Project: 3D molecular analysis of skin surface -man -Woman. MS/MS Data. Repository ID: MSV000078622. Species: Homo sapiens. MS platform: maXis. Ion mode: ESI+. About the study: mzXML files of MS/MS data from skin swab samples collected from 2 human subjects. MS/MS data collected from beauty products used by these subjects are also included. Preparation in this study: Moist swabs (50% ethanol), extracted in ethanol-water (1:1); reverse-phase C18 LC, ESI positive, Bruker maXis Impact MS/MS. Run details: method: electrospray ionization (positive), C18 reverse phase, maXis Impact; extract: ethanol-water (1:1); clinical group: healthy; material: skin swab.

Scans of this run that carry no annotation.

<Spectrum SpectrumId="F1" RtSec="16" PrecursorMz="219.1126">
<peak_mz>96.0301 103.8723 129.0061 131.0014 131.9699 135.9680 137.0024 143.9902 151.8865 151.9601 159.0813 159.9861 160.0213 161.0356 166.0142 171.0018 177.0072 187.0572 192.0292 197.0469 200.0434 201.0135 201.0444 201.0811 203.0611 217.0166 217.1150 217.2247</peak_mz>
<intensity>0.38 0.19 0.44 0.48 0.27 0.41 0.47 0.43 0.41 0.34 0.38 0.28 0.43 0.58 0.12 0.26 0.62 0.52 0.32 0.38 1.00 0.37 0.24 0.05 0.35 0.31 0.41 0.22</intensity>
</Spectrum>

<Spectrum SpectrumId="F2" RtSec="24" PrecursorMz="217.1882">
<peak_mz>88.9137 102.9458 124.9704 132.1097 135.9265 142.1318 156.1042 159.1846 170.0019 172.0028 173.1242 174.9906 177.0101 184.9194 186.9679 194.1227 200.9991 203.0871 205.1196 215.0196 215.0722 215.1364</peak_mz>
<intensity>0.71 0.52 0.51 0.82 0.64 0.64 0.52 0.66 0.84 0.61 0.33 0.33 0.80 0.36 0.77 0.80 0.75 0.44 1.00 0.61 1.00 0.64</intensity>
</Spectrum>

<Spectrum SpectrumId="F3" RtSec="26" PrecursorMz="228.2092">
<peak_mz>97.9665 115.0822 128.9487 131.9475 138.9497 145.9287 163.9598 167.0649 169.1339 174.9512 177.9857 187.0306 192.1153</peak_mz>
<intensity>0.98 0.50 0.80 0.77 1.00 0.70 0.63 0.68 0.47 0.52 0.78 0.53 0.75</intensity>
</Spectrum>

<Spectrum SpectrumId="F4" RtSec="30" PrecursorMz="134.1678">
<peak_mz>81.9179 93.8934 113.9662 116.0746 132.0707 132.1010</peak_mz>
<intensity>0.83 0.17 0.70 0.82 1.00 0.80</intensity>
</Spectrum>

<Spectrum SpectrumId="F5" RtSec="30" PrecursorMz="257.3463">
<peak_mz>109.0996 110.1036 120.0808 135.1571 145.1218 151.0710 153.1595 173.0950 176.9832 178.2030 180.1179 182.0941 193.1200 197.0749 198.0650 198.1098 199.0884 199.1586 201.1884 205.9836 210.9913 215.1972 216.9668 219.2088 220.2146 223.1327 223.2219 235.0613 239.1547 240.1496 243.1407 255.0866 255.1216 255.7162 255.7571</peak_mz>
<intensity>0.26 0.65 0.74 0.37 0.26 0.69 0.69 0.65 0.76 0.22 0.80 1.00 0.67 0.59 0.91 0.70 0.50 0.28 0.96 0.83 0.78 0.94 0.67 0.56 0.56 0.81 1.00 0.63 0.69 0.67 0.69 0.46 0.54 0.70 0.65</intensity>
</Spectrum>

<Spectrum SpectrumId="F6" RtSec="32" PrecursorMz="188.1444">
<peak_mz>80.9409 100.9345 115.0497 117.0582 118.0700 118.8735 125.9818 128.0990 135.0482 135.9469 135.9655 141.9576 143.0722 145.9272 146.0632 146.9273 147.0648 149.9722 153.0927 156.0042 158.0563 169.0918 171.0640</peak_mz>
<intensity>0.61 0.56 0.33 0.39 0.56 0.44 0.35 0.38 0.55 0.47 0.36 0.52 0.33 1.00 0.92 0.47 0.73 0.61 0.52 0.47 0.45 0.42 0.41</intensity>
</Spectrum>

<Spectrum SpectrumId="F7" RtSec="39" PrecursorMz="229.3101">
<peak_mz>113.9616 114.9728 117.9316 118.0839 118.9450 128.9470 129.9386 133.9497 140.9853 144.9872 145.9286 145.9568 151.0706 154.9892 158.9605 168.0686 168.9778 178.1228 183.1100 186.9598 188.9174 190.9646 204.9705 215.9913 216.8871 226.9559 227.1718</peak_mz>
<intensity>0.36 0.35 0.33 0.33 0.39 0.42 0.35 0.39 0.36 0.34 1.00 0.26 0.21 0.26 0.42 0.27 0.30 0.37 0.25 0.69 0.31 0.34 0.47 0.38 0.14 0.31 0.36</intensity>
</Spectrum>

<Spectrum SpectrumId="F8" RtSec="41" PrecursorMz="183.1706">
<peak_mz>90.8733 96.8936 97.9695 97.9836 105.0291 107.0679 113.9636 116.9956 123.9708 125.9928 128.9288 137.0952 139.9608 140.9521 141.9599 142.0195 143.9324 143.9587 159.9644 165.0486 181.0686</peak_mz>
<intensity>0.16 0.16 0.25 0.30 0.22 0.17 0.17 0.06 0.25 0.23 0.20 0.20 0.40 0.13 1.00 0.21 0.22 0.09 0.18 0.18 0.18</intensity>
</Spectrum>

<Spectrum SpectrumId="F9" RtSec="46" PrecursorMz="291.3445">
<peak_mz>116.1107 130.1588 134.9996 137.9284 140.1078 142.1270 142.9817 144.1046 158.1188 160.1297 203.0551 222.8886 228.9599 247.0810 253.1861 255.1656 272.9829 273.2183 274.2165 277.1145 289.2133</peak_mz>
<intensity>0.42 0.22 0.27 0.41 0.23 0.33 0.20 0.31 0.26 1.00 0.38 0.30 0.27 0.35 0.34 0.29 0.27 0.69 0.27 0.41 0.32</intensity>
</Spectrum>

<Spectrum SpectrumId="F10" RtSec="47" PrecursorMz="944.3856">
<peak_mz>155.0092 377.8539 405.9873 426.9882 505.7888 507.8628 538.7716 620.7442 675.9476 691.9125 693.7037 693.8085 727.7793 733.4374 761.7484 771.3182 813.4467 853.0069 929.3558</peak_mz>
<intensity>0.89 0.57 0.62 0.68 0.34 0.51 0.60 0.26 0.53 0.87 1.00 0.55 0.38 0.55 0.94 0.36 0.96 0.38 0.62</intensity>
</Spectrum>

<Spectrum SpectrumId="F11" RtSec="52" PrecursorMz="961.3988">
<peak_mz>168.9705 453.1670 552.8908 602.0153 619.9028 621.6877 627.8400 630.2904 687.2894 707.1705 709.4424 723.5675 746.7715 749.8524 769.8669 853.8164 862.0342 868.8187 874.8762 879.8565 885.2121 904.9644 947.4058 948.9193 958.0126</peak_mz>
<intensity>0.57 0.70 0.51 1.00 0.45 0.68 0.28 0.38 0.62 0.47 0.60 0.66 0.60 0.51 0.13 0.72 0.47 0.51 0.53 0.85 0.51 0.58 0.55 0.75 0.51</intensity>
</Spectrum>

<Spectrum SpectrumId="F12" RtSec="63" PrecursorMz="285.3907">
<peak_mz>107.0870 108.8547 111.1126 138.1370 144.1100 149.1358 152.0930 161.9025 173.1530 177.9485 184.1814 185.1576 191.9636 193.9980 216.8559 223.1303 225.2247 227.9984 230.9977 239.1491 244.9847 245.0158 246.0603 247.2402 247.9993 259.9471 264.1668 265.2484 265.2708 267.2676 269.2133 270.0169 283.1083 283.1437 283.1771 283.2541</peak_mz>
<intensity>0.97 0.43 0.57 0.71 0.58 0.66 0.52 0.71 0.62 0.63 1.00 0.72 0.58 0.62 0.48 0.60 0.85 0.62 0.78 0.43 0.52 0.58 0.48 0.72 0.89 0.69 0.78 0.58 0.98 0.57 0.60 0.77 0.66 0.65 0.43 0.71</intensity>
</Spectrum>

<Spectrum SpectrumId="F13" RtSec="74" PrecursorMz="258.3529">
<peak_mz>129.9872 130.9986 131.1308 182.9472 196.9669 215.0260 219.0185 224.0472 238.8882 244.1202 255.0942</peak_mz>
<intensity>0.78 0.86 0.49 0.67 0.24 1.00 0.63 0.29 0.80 0.63 0.55</intensity>
</Spectrum>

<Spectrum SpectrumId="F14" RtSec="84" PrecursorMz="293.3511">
<peak_mz>107.0524 121.1523 123.0431 134.1236 137.0894 139.0417 148.0593 151.0377 160.1312 161.1267 163.0393 164.9171 186.0229 190.9318 191.0940 207.0657 209.8120 227.9751 273.2185</peak_mz>
<intensity>0.26 0.09 0.20 0.28 0.21 0.21 0.25 0.28 1.00 0.25 0.24 0.22 0.20 0.37 0.26 0.24 0.25 0.29 0.16</intensity>
</Spectrum>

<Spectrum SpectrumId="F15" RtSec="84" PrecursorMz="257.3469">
<peak_mz>98.9777 109.1044 118.0795 121.0253 125.0999 138.9572 167.1503 195.9045 222.1750 237.2183 239.1653 243.2476 255.1294</peak_mz>
<intensity>0.66 0.81 0.64 1.00 0.90 0.63 0.53 0.71 0.58 0.63 0.64 0.10 0.78</intensity>
</Spectrum>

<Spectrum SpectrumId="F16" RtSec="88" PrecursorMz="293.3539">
<peak_mz>90.0283 97.1041 108.0904 132.9968 139.0366 142.1212 143.1280 149.0197 160.1362 161.1267 185.0256 189.0476 220.9015 232.1007 232.9502 235.0474 241.1018 241.1914 249.0762 250.9451 250.9671 252.1443 255.2598 269.0411 273.0837 273.2164 274.2160 276.1106 282.0541 291.0600 291.0907 291.2294</peak_mz>
<intensity>0.21 0.59 0.42 0.47 0.45 1.00 0.49 0.38 0.79 0.38 0.57 0.46 0.41 0.24 0.21 0.33 0.36 0.25 0.44 0.28 0.30 0.65 0.38 0.29 0.28 0.86 0.31 0.23 0.42 0.52 0.48 0.80</intensity>
</Spectrum>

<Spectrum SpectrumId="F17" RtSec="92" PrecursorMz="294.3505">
<peak_mz>85.0012 115.0379 138.9410 142.1253 143.1210 160.1319 161.0940 161.1402 181.0872 254.0058 272.8703 277.1203 288.1794 292.0944</peak_mz>
<intensity>0.36 0.41 0.23 0.38 0.31 1.00 0.15 0.50 0.46 0.29 0.38 0.36 0.45 0.39</intensity>
</Spectrum>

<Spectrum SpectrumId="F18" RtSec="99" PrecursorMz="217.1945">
<peak_mz>83.9944 98.0604 116.0547 119.0882 144.0793 161.1151 174.9896 183.0021 183.1017</peak_mz>
<intensity>0.73 0.93 0.78 0.16 0.84 0.93 0.93 1.00 0.56</intensity>
</Spectrum>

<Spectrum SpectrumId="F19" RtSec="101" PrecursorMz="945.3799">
<peak_mz>205.0411 445.7231 505.1962 505.8539 547.2548 603.4529 693.9997 722.0707 724.7896 736.9945 750.3931 770.5251 782.0789 839.9201 857.0473</peak_mz>
<intensity>1.00 0.58 0.50 0.92 0.87 0.31 0.46 0.15 0.73 0.54 0.79 0.46 0.63 0.37 0.50</intensity>
</Spectrum>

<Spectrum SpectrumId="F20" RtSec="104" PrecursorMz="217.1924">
<peak_mz>87.0170 92.0739 111.0802 132.0081 133.9769 139.0354 139.0776 144.0753 154.9640 154.9912 157.0441 160.0607 168.9152 170.1199 175.9988 176.9266 177.9285 182.9560 183.1040 200.0908 201.1110 208.1154 212.8352 215.1755</peak_mz>
<intensity>0.47 0.70 1.00 0.91 0.70 0.86 0.11 0.68 0.98 0.70 0.58 0.56 0.77 0.63 0.58 0.67 0.63 0.37 0.82 0.95 0.67 0.89 0.35 0.95</intensity>
</Spectrum>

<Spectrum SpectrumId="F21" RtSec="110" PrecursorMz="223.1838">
<peak_mz>90.9056 141.9613 153.0112 159.9704 167.1024 182.9814 185.7770 188.9856 193.0170 218.9960 221.0775</peak_mz>
<intensity>0.57 0.85 0.72 0.68 0.77 1.00 0.53 0.90 0.87 0.70 0.70</intensity>
</Spectrum>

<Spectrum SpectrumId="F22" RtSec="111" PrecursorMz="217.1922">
<peak_mz>89.9671 97.0660 112.9929 128.9854 139.9994 145.0830 146.9585 147.0019 155.1032 161.8763 167.8339 172.7909 172.9531 174.0041 174.1117 174.9928 185.9291 186.9751 190.9906 192.9950 194.0749 200.9536 201.0044 206.0230 215.1148</peak_mz>
<intensity>0.62 0.51 0.59 0.24 0.67 0.11 0.39 0.71 0.56 0.41 0.42 0.53 0.67 0.53 0.47 1.00 0.42 0.67 0.28 0.43 0.62 0.56 0.28 0.30 0.53</intensity>
</Spectrum>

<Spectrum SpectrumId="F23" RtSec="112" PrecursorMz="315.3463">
<peak_mz>149.0621 159.0759 164.9822 171.0612 209.0442 241.0811 244.9554 263.7806 266.9215 267.0580 269.8684 295.1940 295.8850 296.3575 297.2694 312.9011</peak_mz>
<intensity>0.88 0.58 0.79 0.94 0.85 0.46 0.19 0.88 0.71 1.00 0.98 0.88 1.00 0.98 0.60 0.81</intensity>
</Spectrum>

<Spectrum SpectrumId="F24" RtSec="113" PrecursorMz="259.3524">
<peak_mz>111.0113 130.9999 184.8643 194.1050 217.0364 218.0108 219.9512 257.2477</peak_mz>
<intensity>0.25 0.21 0.29 0.24 0.18 0.21 0.20 1.00</intensity>
</Spectrum>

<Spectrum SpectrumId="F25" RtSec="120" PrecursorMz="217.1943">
<peak_mz>96.0884 111.1100 119.0623 131.9309 151.0414 158.9155 163.0330 175.0084 183.0994 184.1051</peak_mz>
<intensity>0.77 0.71 1.00 0.90 0.77 0.67 0.98 0.94 0.88 0.83</intensity>
</Spectrum>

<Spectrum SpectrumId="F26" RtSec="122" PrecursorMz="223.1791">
<peak_mz>139.9593 141.9575 142.9792 193.0502 195.0598 200.9620 208.0040 221.0721</peak_mz>
<intensity>0.52 1.00 0.62 1.00 0.60 0.47 0.42 0.67</intensity>
</Spectrum>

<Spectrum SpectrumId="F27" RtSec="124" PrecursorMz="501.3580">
<peak_mz>108.8563 154.0962 172.9610 193.9776 209.1162 209.1450 215.0127 306.9914 346.9654 351.9909 355.0062 367.0476 404.1006 435.3877 439.3493 441.2950 498.2936</peak_mz>
<intensity>0.31 0.62 1.00 0.56 0.29 0.21 0.77 0.35 0.67 0.25 0.81 0.75 0.15 0.83 0.94 0.69 0.90</intensity>
</Spectrum>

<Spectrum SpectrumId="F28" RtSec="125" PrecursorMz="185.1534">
<peak_mz>97.9721 99.9492 103.9552 109.9009 113.9658 124.0351 125.0572 125.9884 127.0380 132.8442 139.0405 141.9555 145.1046 145.9303 148.9698 151.0535 153.0655 159.9731 167.0743 183.0642</peak_mz>
<intensity>0.30 0.27 0.32 0.40 0.29 0.33 0.32 0.19 0.26 0.26 0.34 1.00 0.27 0.24 0.27 0.24 0.24 0.23 0.30 0.37</intensity>
</Spectrum>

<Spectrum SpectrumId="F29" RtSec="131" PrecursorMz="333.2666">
<peak_mz>123.0382 137.0594 152.0389 167.0701 173.1241 185.0762 195.1303 198.0821 206.9847 219.0649 221.2290 221.9576 234.9976 241.0946 252.9939 259.0751 271.1001 282.1732 295.1851 298.1772 298.9955 315.1169 317.1547 331.1870</peak_mz>
<intensity>0.31 0.68 0.24 1.00 0.30 0.33 0.34 0.45 0.32 0.37 0.37 0.07 0.26 0.33 0.22 0.46 0.24 0.28 0.40 0.10 0.19 0.27 0.39 0.43</intensity>
</Spectrum>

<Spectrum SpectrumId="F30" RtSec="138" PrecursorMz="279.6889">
<peak_mz>111.0852 125.1305 130.9982 136.0587 140.9835 143.0203 152.9824 153.0169 170.0536 171.0645 182.0541 185.0085 185.0789 191.1950 192.9765 201.0447 211.0494 214.0460 220.0643 221.0428 225.0005 234.9792 236.9446 237.0028 239.0412 246.8848 248.0085 252.7280 252.8166 259.0644 259.1614 263.0934 265.2510 268.0740 272.0181 277.1419</peak_mz>
<intensity>0.69 0.53 0.46 0.46 0.47 0.39 0.36 0.38 0.45 0.52 0.44 0.50 0.43 0.46 0.44 0.38 0.60 0.55 0.54 0.34 0.36 0.36 0.33 0.35 0.46 0.40 0.50 0.36 0.33 0.38 0.46 0.51 0.44 1.00 0.49 0.46</intensity>
</Spectrum>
